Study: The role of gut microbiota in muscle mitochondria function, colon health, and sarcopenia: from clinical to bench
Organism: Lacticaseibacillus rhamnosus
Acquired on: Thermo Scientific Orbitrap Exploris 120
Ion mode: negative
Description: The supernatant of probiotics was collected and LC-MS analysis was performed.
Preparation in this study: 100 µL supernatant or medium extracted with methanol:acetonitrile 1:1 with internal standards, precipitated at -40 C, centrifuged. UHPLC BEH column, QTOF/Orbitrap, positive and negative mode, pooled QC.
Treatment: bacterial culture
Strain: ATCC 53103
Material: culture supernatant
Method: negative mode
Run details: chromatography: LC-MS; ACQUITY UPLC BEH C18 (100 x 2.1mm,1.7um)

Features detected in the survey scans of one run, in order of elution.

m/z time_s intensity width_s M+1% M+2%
410.1 86 2.2e5 3 - -
509.2 86 2.1e5 5 - -
220.1 86 1.0e6 7 - -
75.5 86 3.4e5 5 - -
360.1 86 2.8e5 6 - -
80.0 86 2.7e5 5 - -
107.0 86 2.5e5 3 - -
401.1 86 1.9e5 11 - -
71.0 87 9.3e5 3 - -
396.1 87 4.7e5 5 - -
155.0 87 3.0e5 11 - -
123.0 87 1.9e5 4 - -
76.0 87 1.4e5 3 - -
196.0 88 1.1e6 5 - -
157.0 88 8.9e5 7 - -
99.0 88 8.8e5 9 - -
246.1 88 7.4e5 5 - -
308.1 88 5.7e5 6 - -
255.2 88 5.1e5 5 - -
294.1 88 4.8e5 3 - -
424.1 88 2.9e5 3 - -
293.1 88 1.3e6 3 - -
583.2 88 6.2e5 5 34 -
428.1 88 5.6e5 5 - -
419.2 88 5.5e5 7 - -
231.1 88 4.6e5 9 - -
339.1 88 4.2e5 5 - -
524.2 88 3.9e5 5 - -
254.1 88 3.8e5 7 - -
431.2 88 3.2e5 7 - -
216.1 88 3.1e5 10 - -
126.0 88 3.1e5 12 - -
322.1 88 3.0e5 12 - -
391.1 88 2.8e5 5 - -
466.2 88 2.8e5 4 - -
240.0 89 1.4e6 5 - -
351.1 89 8.3e5 5 - -
165.1 89 7.0e5 18 - -
354.1 89 6.7e5 5 28 -
181.1 89 4.1e5 5 - -
400.1 89 3.5e5 5 - -
270.1 90 1.4e6 7 - -
398.2 90 1.3e6 5 - -
84.0 90 6.7e5 16 - -
121.1 90 6.4e5 5 - -
175.0 90 5.8e5 15 - -
468.2 90 4.3e5 6 - -
204.1 90 3.4e5 6 - -
350.1 90 3.4e5 3 - -
297.0 90 3.3e5 5 - -
205.1 90 1.9e5 11 - -
552.2 90 9.7e5 5 26 -
432.1 90 1.1e5 3 - -
348.1 91 4.9e5 5 - -
397.1 91 4.6e5 5 - -
411.1 91 3.2e5 5 - -
190.0 92 1.0e6 17 - -
469.2 92 9.2e5 7 22 17
456.2 92 8.9e5 5 - -
274.1 92 8.1e5 5 - -
436.1 92 7.3e5 8 26 -
340.1 92 4.7e5 4 - -
239.1 92 4.2e5 14 - -
407.1 92 2.9e5 3 - -
271.2 92 1.3e6 12 17 -
353.1 92 1.7e5 7 - -
120.0 92 1.6e5 7 - -
123.0 92 1.2e5 13 - -
885.4 92 1.2e5 6 - -
182.0 93 1.3e6 6 - -
342.2 93 2.8e5 12 - -
491.1 93 2.1e5 3 - -
442.1 93 1.6e5 3 - -
318.1 93 1.4e5 9 - -
498.2 93 9.9e4 5 - -
195.0 94 6.4e5 5 - -
340.2 94 5.9e5 3 - -
183.0 94 5.8e5 5 - -
124.1 94 4.0e5 7 - -
474.2 94 1.9e5 8 - -
253.1 94 1.4e5 15 - -
404.1 94 1.3e5 8 - -
332.1 94 1.0e5 9 - -
421.1 94 9.1e4 11 - -
909.5 94 1.2e5 3 - -
430.1 94 8.2e4 5 - -
509.1 94 5.7e4 4 - -
384.1 95 8.8e5 6 - -
277.1 95 3.7e5 9 - -
383.1 95 1.9e5 17 - -
446.2 95 1.7e5 6 - -
106.0 95 1.4e5 14 - -
81.0 95 1.2e5 5 - -
929.5 95 5.1e4 3 - -
137.0 96 1.4e6 7 - -
473.2 96 6.4e5 7 - -
248.1 96 2.8e5 6 - -
438.2 96 2.1e5 6 - -
442.2 96 1.9e5 5 - -
361.1 96 1.7e5 4 - -
